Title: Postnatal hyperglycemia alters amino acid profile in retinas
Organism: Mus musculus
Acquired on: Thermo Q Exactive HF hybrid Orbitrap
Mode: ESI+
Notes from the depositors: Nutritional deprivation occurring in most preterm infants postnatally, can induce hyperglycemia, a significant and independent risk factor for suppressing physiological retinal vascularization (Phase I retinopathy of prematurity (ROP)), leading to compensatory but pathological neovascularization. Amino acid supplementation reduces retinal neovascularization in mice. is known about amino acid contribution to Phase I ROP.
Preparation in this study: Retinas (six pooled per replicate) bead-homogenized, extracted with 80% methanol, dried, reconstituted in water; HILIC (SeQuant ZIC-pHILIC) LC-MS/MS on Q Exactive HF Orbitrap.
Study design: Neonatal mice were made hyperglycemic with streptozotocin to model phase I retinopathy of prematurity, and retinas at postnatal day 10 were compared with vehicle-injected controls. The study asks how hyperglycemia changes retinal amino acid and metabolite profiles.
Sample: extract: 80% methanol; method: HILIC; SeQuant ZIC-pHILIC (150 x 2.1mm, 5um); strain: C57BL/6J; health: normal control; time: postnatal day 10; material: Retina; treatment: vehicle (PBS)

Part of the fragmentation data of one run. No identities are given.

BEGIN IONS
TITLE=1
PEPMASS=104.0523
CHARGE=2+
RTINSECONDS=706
87.045 100
69.034 34
86.061 23
68.050 3
END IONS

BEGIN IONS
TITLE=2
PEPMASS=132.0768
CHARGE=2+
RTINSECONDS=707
90.056 100
132.077 61
87.056 4
114.066 2
END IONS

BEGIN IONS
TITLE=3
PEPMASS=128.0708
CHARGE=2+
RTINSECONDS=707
110.008 100
106.655 76
106.646 73
54.049 67
70.945 63
END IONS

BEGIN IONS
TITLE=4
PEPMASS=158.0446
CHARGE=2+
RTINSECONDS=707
88.040 100
70.029 18
99.008 14
60.045 12
130.050 8
74.024 6
116.035 5
98.024 4
71.013 4
58.066 3
79.082 2
115.402 2
END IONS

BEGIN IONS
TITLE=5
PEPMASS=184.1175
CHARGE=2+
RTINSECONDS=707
86.097 100
125.000 56
98.985 48
71.074 30
60.082 21
56.050 5
104.107 4
58.066 3
END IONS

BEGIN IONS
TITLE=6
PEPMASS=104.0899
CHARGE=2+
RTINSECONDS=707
87.045 100
69.034 34
86.061 23
68.050 3
END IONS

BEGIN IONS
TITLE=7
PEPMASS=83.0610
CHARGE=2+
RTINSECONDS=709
83.061 100
87.004 36
91.826 33
71.874 32
END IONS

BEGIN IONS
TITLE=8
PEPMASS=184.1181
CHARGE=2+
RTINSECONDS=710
86.097 100
125.000 58
98.985 55
71.074 33
60.082 23
104.108 5
56.050 4
58.066 3
END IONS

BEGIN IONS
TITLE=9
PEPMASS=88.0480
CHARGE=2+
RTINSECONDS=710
88.048 100
71.038 11
70.029 9
69.813 3
93.577 3
94.114 2
94.912 2
68.726 2
52.416 2
END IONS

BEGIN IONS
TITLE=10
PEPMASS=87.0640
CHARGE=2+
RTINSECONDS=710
70.038 100
69.034 18
69.054 7
END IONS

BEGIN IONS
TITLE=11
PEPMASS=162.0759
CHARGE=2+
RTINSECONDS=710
98.061 100
144.066 50
116.071 48
55.019 21
162.076 17
70.066 15
56.050 13
END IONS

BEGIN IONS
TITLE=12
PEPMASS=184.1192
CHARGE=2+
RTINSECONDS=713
86.097 100
125.000 56
98.985 44
71.074 25
60.082 21
104.108 5
56.050 4
58.066 2
END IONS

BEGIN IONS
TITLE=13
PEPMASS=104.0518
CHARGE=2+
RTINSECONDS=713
87.045 100
69.034 33
86.061 23
68.050 3
END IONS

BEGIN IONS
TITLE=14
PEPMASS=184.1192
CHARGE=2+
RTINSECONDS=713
86.097 100
125.000 50
98.985 37
71.074 25
60.082 23
104.107 4
56.050 4
58.066 2
END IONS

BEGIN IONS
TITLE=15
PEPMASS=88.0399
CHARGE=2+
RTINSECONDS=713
88.040 100
70.030 30
71.038 14
70.066 6
106.124 6
100.531 5
68.050 5
65.991 5
75.058 4
82.768 4
75.838 4
END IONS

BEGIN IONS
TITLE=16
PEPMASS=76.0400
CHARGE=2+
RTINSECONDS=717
76.040 100
69.813 3
55.254 3
64.677 2
END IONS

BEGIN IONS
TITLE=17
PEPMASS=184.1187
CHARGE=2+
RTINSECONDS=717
86.097 100
125.000 55
98.985 41
71.074 26
60.082 22
56.050 4
104.107 4
END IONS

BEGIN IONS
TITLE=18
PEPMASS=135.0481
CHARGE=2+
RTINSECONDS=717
75.028 100
74.024 92
89.043 91
88.040 28
75.021 20
117.039 13
133.012 11
90.056 11
79.083 11
88.356 10
END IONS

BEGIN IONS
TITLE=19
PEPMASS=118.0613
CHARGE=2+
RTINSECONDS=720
76.040 100
72.056 95
118.061 87
101.035 60
73.040 36
55.030 15
89.068 2
END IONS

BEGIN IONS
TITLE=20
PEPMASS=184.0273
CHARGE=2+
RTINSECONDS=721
86.097 100
125.000 53
98.985 43
71.074 26
60.082 23
104.108 4
56.050 4
58.066 2
END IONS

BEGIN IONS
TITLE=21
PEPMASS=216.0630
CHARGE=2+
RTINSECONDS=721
62.061 100
198.053 31
98.985 24
218.311 21
216.063 20
173.021 20
68.261 5
86.222 5
78.271 5
63.074 5
125.633 5
88.054 5
70.666 5
132.290 4
227.776 4
END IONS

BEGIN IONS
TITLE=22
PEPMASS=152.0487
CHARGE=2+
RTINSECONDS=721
87.080 100
152.049 62
86.072 52
59.049 51
135.022 16
73.040 15
119.069 12
110.071 6
58.879 3
104.829 3
115.727 3
53.081 2
END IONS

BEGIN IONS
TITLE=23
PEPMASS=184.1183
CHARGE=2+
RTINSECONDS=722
86.097 100
125.000 56
98.985 41
71.074 26
60.082 24
56.050 4
104.108 4
58.066 2
END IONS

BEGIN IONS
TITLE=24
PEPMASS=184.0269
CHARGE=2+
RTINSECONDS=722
86.097 100
125.000 53
98.985 39
71.074 24
60.082 24
104.107 4
56.050 4
END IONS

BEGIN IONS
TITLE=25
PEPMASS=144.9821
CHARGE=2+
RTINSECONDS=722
121.966 100
62.930 63
144.982 9
51.151 3
133.843 3
64.903 3
72.929 3
71.064 3
88.356 3
95.598 3
55.364 3
56.549 3
END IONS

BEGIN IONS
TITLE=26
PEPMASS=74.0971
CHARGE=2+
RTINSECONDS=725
74.097 100
57.071 2
56.050 2
81.123 1
57.046 1
78.237 1
93.709 1
END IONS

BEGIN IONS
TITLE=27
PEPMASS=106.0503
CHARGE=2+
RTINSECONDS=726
60.045 100
88.040 12
106.050 4
70.030 3
END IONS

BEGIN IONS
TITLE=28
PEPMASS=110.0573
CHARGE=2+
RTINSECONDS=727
63.049 100
83.061 26
93.045 21
92.047 9
56.050 6
82.067 2
END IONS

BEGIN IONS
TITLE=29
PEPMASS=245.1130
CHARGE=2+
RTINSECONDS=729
70.066 100
245.113 40
112.051 30
184.073 16
264.040 10
214.579 5
86.097 5
95.024 3
125.000 3
148.060 2
END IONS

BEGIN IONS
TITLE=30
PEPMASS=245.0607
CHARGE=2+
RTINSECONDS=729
70.066 100
112.051 40
184.074 21
264.040 12
86.097 5
214.569 5
125.000 4
95.024 3
148.061 2
98.984 2
END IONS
